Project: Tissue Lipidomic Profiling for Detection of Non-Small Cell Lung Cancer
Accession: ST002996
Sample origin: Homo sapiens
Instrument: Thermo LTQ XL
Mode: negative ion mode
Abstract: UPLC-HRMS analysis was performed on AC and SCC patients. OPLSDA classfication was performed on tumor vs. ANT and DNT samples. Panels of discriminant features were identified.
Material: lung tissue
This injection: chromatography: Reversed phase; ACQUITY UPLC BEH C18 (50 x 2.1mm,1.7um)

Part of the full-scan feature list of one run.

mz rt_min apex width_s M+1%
652.626 14.26 8.5e4 8 -
136.998 14.26 5.7e4 13 -
407.169 14.28 6.5e4 16 -
139.014 14.28 5.6e4 37 -
212.046 14.28 4.6e4 7 -
678.641 14.30 2.8e5 9 57
984.744 14.30 1.2e5 8 91
174.030 14.30 8.4e4 115 -
297.244 14.30 7.1e4 68 -
187.025 14.30 6.3e4 126 -
213.077 14.30 5.8e4 9 -
746.630 14.30 5.2e4 5 -
193.035 14.30 4.8e4 34 -
187.062 14.32 1.0e5 65 -
751.626 14.32 8.9e4 9 -
224.057 14.32 5.2e4 10 -
292.055 14.32 4.8e4 8 -
151.039 14.32 4.3e4 10 -
737.642 14.34 2.8e5 10 -
683.639 14.34 1.4e5 9 -
802.559 14.34 1.1e5 8 -
952.739 14.34 9.0e4 12 68
916.702 14.34 8.8e4 12 -
104.024 14.34 7.8e4 30 -
159.019 14.34 7.1e4 75 -
341.087 14.34 6.0e4 12 -
126.018 14.34 5.4e4 22 -
181.082 14.34 5.3e4 8 -
356.951 14.34 5.2e4 12 -
299.259 14.34 4.3e4 6 -
131.035 14.35 1.4e5 14 -
200.046 14.35 1.1e5 12 -
147.030 14.35 8.4e4 24 -
209.082 14.35 6.9e4 12 -
232.988 14.35 6.0e4 37 -
136.039 14.35 5.6e4 22 -
700.530 14.35 4.8e4 12 -
134.864 14.35 4.5e4 17 -
680.576 14.35 4.4e4 6 -
887.723 14.37 5.6e5 9 61
738.665 14.37 4.0e5 7 48
838.697 14.37 1.8e5 7 59
191.945 14.37 7.9e4 13 -
212.057 14.37 6.6e4 19 -
955.712 14.37 6.5e4 10 -
118.028 14.37 4.9e4 93 -
210.030 14.37 4.4e4 10 -
648.629 14.39 5.2e5 7 42
733.646 14.39 2.5e5 9 48
163.025 14.39 2.1e5 132 -
530.178 14.39 1.2e5 117 -
181.079 14.39 1.2e5 28 -
1010.756 14.39 7.9e4 7 -
173.660 14.39 7.8e4 7 -
180.056 14.39 7.1e4 7 -
176.034 14.39 5.1e4 16 -
249.115 14.39 4.4e4 16 -
808.613 14.41 2.9e5 12 69
987.763 14.41 9.5e4 12 -
311.169 14.41 6.5e4 7 -
117.019 14.41 6.4e4 16 -
110.023 14.41 5.7e4 88 -
1035.764 14.41 5.6e4 9 -
164.926 14.41 4.9e4 22 -
772.658 14.41 4.7e4 14 -
215.057 14.41 4.4e4 12 -
828.650 14.43 2.7e5 8 53
220.062 14.43 7.8e4 34 -
221.154 14.43 7.5e4 43 -
854.672 14.43 6.8e4 17 -
134.046 14.43 6.5e4 24 -
421.227 14.43 4.4e4 10 -
242.943 14.45 9.1e4 44 -
279.989 14.45 6.2e4 30 -
724.911 14.45 5.9e4 53 -
177.859 14.45 4.8e4 13 -
269.960 14.45 4.6e4 8 -
986.760 14.47 1.5e5 17 -
225.078 14.47 6.2e4 5 -
748.512 14.47 6.1e4 44 -
123.901 14.47 5.9e4 9 -
156.894 14.49 5.2e4 15 -
131.070 14.49 5.1e4 62 -
198.941 14.49 4.7e4 10 -
175.050 14.49 4.4e4 6 -
201.041 14.49 4.4e4 13 -
180.859 14.51 7.3e4 50 -
160.014 14.51 6.8e4 50 -
824.661 14.51 6.7e4 12 -
208.062 14.51 5.4e4 35 -
197.082 14.51 4.9e4 71 -
201.113 14.51 4.2e4 12 -
131.035 14.53 1.4e5 5 -
123.055 14.53 7.6e4 37 -
548.150 14.53 6.4e4 40 -
178.858 14.53 5.6e4 10 -
171.055 14.53 4.8e4 17 -
778.557 14.55 3.0e5 13 50
714.646 14.55 2.4e5 8 28
128.958 14.55 5.4e4 10 -
177.018 14.55 5.3e4 26 -
163.039 14.55 5.2e4 9 -
936.743 14.55 4.5e4 7 -
115.039 14.55 4.5e4 9 -
686.624 14.57 3.2e5 6 46
689.624 14.57 8.6e4 8 -
292.055 14.57 4.6e4 12 -
740.674 14.59 6.9e4 22 -
198.067 14.59 6.0e4 70 -
1030.786 14.59 5.1e4 13 -
725.642 14.61 2.5e5 10 46
189.007 14.61 2.1e5 141 -
790.557 14.61 2.1e5 12 54
698.622 14.61 1.9e5 10 51
812.656 14.61 7.8e4 13 -
249.078 14.61 4.2e4 8 -
134.024 14.61 4.2e4 10 -
1004.770 14.63 3.8e5 8 77
215.837 14.63 8.3e4 63 -
838.671 14.63 8.3e4 6 -
227.057 14.63 5.5e4 28 -
974.760 14.63 4.5e4 13 -
194.035 14.63 4.5e4 10 -
109.998 14.63 4.5e4 52 -
954.753 14.65 1.3e5 9 52
181.060 14.65 5.7e4 20 -
439.076 14.65 4.3e4 8 -
197.807 14.66 7.2e4 6 -
235.926 14.66 4.8e4 31 -
806.651 14.66 4.7e4 6 -
465.974 14.66 4.3e4 13 -
980.770 14.68 2.4e5 7 48
1012.774 14.68 1.6e5 9 55
158.977 14.68 1.0e5 183 -
210.041 14.68 5.5e4 28 -
516.989 14.68 4.4e4 12 -
174.828 14.70 8.6e4 18 -
680.656 14.70 7.9e4 12 -
313.239 14.70 5.4e4 72 -
209.083 14.70 5.0e4 39 -
387.089 14.70 4.5e4 21 -
170.046 14.70 4.4e4 8 -
237.078 14.70 4.3e4 23 -
221.024 14.72 1.7e5 198 -
1011.765 14.72 1.1e5 8 -
255.929 14.72 7.0e4 99 -
280.983 14.72 5.4e4 37 -
410.100 14.72 5.0e4 9 -
152.977 14.72 4.8e4 7 -
309.174 14.72 4.7e4 34 -
181.079 14.74 1.2e5 37 -
175.050 14.74 5.2e4 10 -
213.041 14.74 5.2e4 98 -
112.003 14.76 4.8e4 34 -
131.035 14.78 1.5e5 16 -
185.081 14.78 7.5e4 47 -
429.125 14.78 4.6e4 15 -
202.062 14.78 4.6e4 18 -
212.849 14.78 4.3e4 19 -
139.006 14.80 2.3e5 51 -
739.658 14.80 2.1e5 8 56
1014.790 14.80 7.7e4 15 80
159.893 14.80 5.0e4 15 -
148.060 14.80 4.8e4 8 -
255.844 14.80 4.5e4 12 -
722.668 14.82 5.0e5 8 41
988.775 14.82 4.6e5 8 75
790.655 14.82 4.2e5 8 47
804.574 14.82 1.6e5 8 45
532.178 14.82 1.1e5 52 -
151.050 14.82 5.7e4 154 -
128.958 14.82 5.2e4 25 -
124.039 14.82 4.3e4 31 -
145.086 14.84 4.4e4 18 -
938.759 14.86 2.1e5 8 54
964.775 14.88 7.8e4 12 89
278.039 14.88 6.8e4 34 -
273.061 14.88 4.8e4 7 -
199.097 14.88 4.6e4 6 -
390.122 14.88 4.4e4 7 -
154.040 14.90 7.9e4 106 -
203.056 14.90 5.8e4 13 -
163.039 14.90 4.7e4 16 -
852.692 14.90 4.7e4 18 -
201.077 14.90 4.5e4 19 -
126.906 14.90 4.3e4 15 -
169.015 14.92 5.5e4 35 -
295.228 14.92 5.0e4 23 -
175.050 14.92 4.9e4 36 -
174.828 14.94 8.6e4 14 -
190.061 14.94 5.5e4 63 -
221.082 14.94 5.3e4 103 -
724.678 14.96 6.4e4 18 -
164.926 14.96 4.7e4 14 -
292.055 14.96 4.4e4 32 -
171.055 14.96 4.4e4 11 -
236.057 14.96 4.4e4 13 -
806.594 14.96 4.3e4 8 -
468.136 14.96 4.3e4 26 -
982.786 14.98 2.0e5 8 71
1032.802 14.98 1.6e5 11 82
249.964 14.98 4.2e4 7 -
177.040 15.00 4.7e4 15 -
107.024 15.02 3.9e5 79 -
131.035 15.02 1.5e5 15 -
836.697 15.02 8.6e4 13 -
104.024 15.02 8.3e4 56 -
1040.804 15.02 5.0e4 7 -
198.030 15.02 4.6e4 56 -
151.039 15.02 4.4e4 7 -
178.061 15.02 4.4e4 14 -
204.029 15.04 5.1e4 21 -
239.057 15.04 4.5e4 46 -
1008.801 15.05 9.4e4 8 63
278.093 15.05 8.8e4 89 -
117.019 15.05 5.4e4 72 -
263.985 15.05 4.4e4 6 -
188.046 15.07 1.0e5 88 -
212.046 15.07 6.9e4 41 -
195.030 15.07 6.2e4 46 -
785.701 15.07 5.1e4 13 -
201.041 15.07 4.5e4 14 -
237.078 15.07 4.4e4 8 -
407.169 15.09 8.3e4 14 -
183.004 15.09 4.2e4 12 -
181.079 15.11 1.4e5 29 -
112.988 15.11 8.7e4 19 -
163.014 15.11 6.9e4 112 -
148.014 15.11 5.9e4 29 -
191.045 15.11 4.8e4 68 -
139.006 15.13 2.3e5 21 -
1016.806 15.13 1.7e5 8 76
249.115 15.13 6.6e4 99 -
197.807 15.13 5.6e4 11 -
195.854 15.13 5.3e4 37 -
190.888 15.13 4.6e4 7 -
131.035 15.15 1.2e5 8 -
307.934 15.15 6.6e4 33 -
309.174 15.15 5.6e4 85 -
141.045 15.15 4.4e4 6 -
548.150 15.17 4.9e4 28 -
966.790 15.19 1.3e5 8 55
177.859 15.19 6.1e4 28 -
136.039 15.19 5.6e4 83 -
179.035 15.19 4.8e4 25 -
210.030 15.19 4.7e4 15 -
227.057 15.19 4.2e4 16 -
516.988 15.21 4.9e4 44 -
239.028 15.23 1.9e5 142 -
112.980 15.23 8.8e4 12 -
189.041 15.23 8.0e4 132 -
142.050 15.23 6.9e4 28 -
148.060 15.23 5.5e4 50 -
174.860 15.23 5.4e4 29 -
323.060 15.23 5.1e4 7 -
193.035 15.23 4.7e4 44 -
198.078 15.23 4.5e4 11 -
455.069 15.23 4.3e4 8 -
139.006 15.25 2.8e5 11 -
215.057 15.25 6.2e4 66 -
250.044 15.25 4.4e4 18 -
174.828 15.27 1.3e5 20 -
132.922 15.27 5.7e4 36 -
103.039 15.27 4.3e4 29 -
280.997 15.29 5.8e4 35 -
341.087 15.29 5.6e4 6 -
236.057 15.29 5.5e4 18 -
219.052 15.29 4.9e4 13 -
172.097 15.29 4.7e4 9 -
512.990 15.29 4.6e4 34 -
209.082 15.29 4.6e4 12 -
197.851 15.31 5.6e4 57 -
144.991 15.31 5.4e4 72 -
178.858 15.31 4.9e4 23 -
1010.817 15.33 7.9e4 13 88
132.867 15.33 5.2e4 56 -
224.057 15.33 5.1e4 50 -
112.988 15.35 9.3e4 23 -
117.019 15.35 5.3e4 25 -
279.989 15.35 5.3e4 48 -
686.607 15.35 5.0e4 8 -
126.906 15.35 4.3e4 12 -
212.849 15.37 5.9e4 33 -
308.951 15.37 5.2e4 106 -
220.062 15.37 4.7e4 54 -
191.057 15.37 4.6e4 12 -
131.035 15.39 1.0e5 6 -
189.030 15.39 5.9e4 36 -
524.093 15.39 5.8e4 46 -
164.034 15.39 5.6e4 55 -
344.117 15.39 4.9e4 32 -
193.086 15.39 4.9e4 22 -
225.041 15.41 5.9e4 44 -
115.039 15.41 5.4e4 16 -
112.003 15.41 5.1e4 23 -
864.726 15.41 4.6e4 7 -
150.018 15.41 4.3e4 6 -
666.061 15.43 5.0e4 55 -
237.078 15.43 4.4e4 13 -
135.970 15.43 4.3e4 15 -
134.046 15.45 7.0e4 88 -
215.993 15.45 6.0e4 30 -
250.044 15.45 4.7e4 44 -
139.050 15.45 4.6e4 21 -
146.960 15.45 4.5e4 28 -
131.035 15.48 1.4e5 5 -
177.030 15.48 7.5e4 61 -
317.050 15.48 6.5e4 72 -
173.035 15.48 5.2e4 29 -
366.940 15.48 5.1e4 40 -
210.078 15.48 5.1e4 62 -
161.885 15.48 4.4e4 38 -
227.057 15.48 4.4e4 19 -
158.071 15.50 4.8e4 37 -
206.046 15.50 4.6e4 35 -
423.327 15.50 4.3e4 11 -
174.828 15.52 1.4e5 55 -
139.014 15.52 5.8e4 56 -
201.077 15.52 5.2e4 42 -
131.035 15.54 1.3e5 6 -
174.828 15.54 1.1e5 20 -
465.974 15.54 8.8e4 12 -
161.009 15.54 7.1e4 25 -
260.983 15.54 5.5e4 27 -
736.137 15.54 4.7e4 19 -
219.052 15.54 4.6e4 48 -
181.062 15.56 1.3e5 16 -
127.014 15.56 5.3e4 33 -
342.129 15.56 4.8e4 6 -
145.051 15.58 1.2e5 12 -
202.061 15.58 5.7e4 53 -
163.039 15.58 4.5e4 21 -
115.919 15.62 5.3e5 77 -
139.050 15.62 4.5e4 9 -
311.223 15.62 4.5e4 52 -
226.037 15.64 5.2e4 10 -
275.040 15.64 5.2e4 22 -
130.050 15.66 6.8e4 85 -
152.977 15.66 6.3e4 117 -
187.888 15.66 4.8e4 33 -
203.940 15.66 4.7e4 15 -
181.005 15.66 4.3e4 12 -
131.035 15.68 1.6e5 8 -
177.859 15.68 5.1e4 19 -
148.014 15.68 5.1e4 30 -
169.040 15.68 4.5e4 9 -
171.055 15.68 4.4e4 16 -
207.031 15.70 5.4e4 8 -
221.154 15.70 5.4e4 10 -
181.079 15.72 1.4e5 20 -
162.030 15.72 1.0e5 107 -
280.983 15.72 6.2e4 68 -
255.072 15.72 4.7e4 51 -
127.037 15.72 4.6e4 70 -
198.078 15.74 5.0e4 10 -
237.078 15.74 4.6e4 15 -
191.019 15.76 5.6e4 15 -
292.055 15.76 5.5e4 55 -
205.051 15.76 4.7e4 57 -
251.035 15.78 2.0e5 167 -
369.121 15.78 7.4e4 120 -
201.041 15.78 5.8e4 34 -
173.830 15.78 5.1e4 17 -
423.033 15.78 4.7e4 46 -
115.029 15.78 4.4e4 23 -
224.057 15.79 5.7e4 50 -
169.015 15.79 4.6e4 9 -
184.889 15.79 4.6e4 37 -
213.077 15.81 4.5e4 41 -
189.030 15.81 4.4e4 12 -
123.055 15.83 5.5e4 44 -
158.892 15.83 5.4e4 29 -
165.030 15.83 5.4e4 21 -
236.057 15.83 4.5e4 28 -
145.051 15.85 1.4e5 41 -
131.070 15.85 6.7e4 16 -
196.051 15.85 6.2e4 107 -
139.006 15.87 2.5e5 24 -
112.980 15.87 1.2e5 36 -
143.035 15.87 1.0e5 22 -
125.034 15.87 4.5e4 30 -
528.085 15.87 4.5e4 7 -
235.926 15.89 4.2e4 38 -
131.035 15.91 1.2e5 15 -
355.086 15.91 5.0e4 19 -
111.007 15.91 4.7e4 21 -
581.048 15.91 4.6e4 14 -
215.128 15.91 4.5e4 21 -
181.079 15.93 1.5e5 22 -
163.025 15.93 1.3e5 10 -
307.934 15.93 5.1e4 7 -
255.233 15.95 5.7e4 57 -
425.142 15.97 4.8e4 23 -
136.039 15.99 4.6e4 22 -
181.078 16.01 1.6e5 85 -
131.035 16.01 1.1e5 5 -
222.042 16.01 4.7e4 29 -
196.044 16.01 4.3e4 20 -
173.035 16.03 5.1e4 22 -
222.078 16.03 4.7e4 9 -
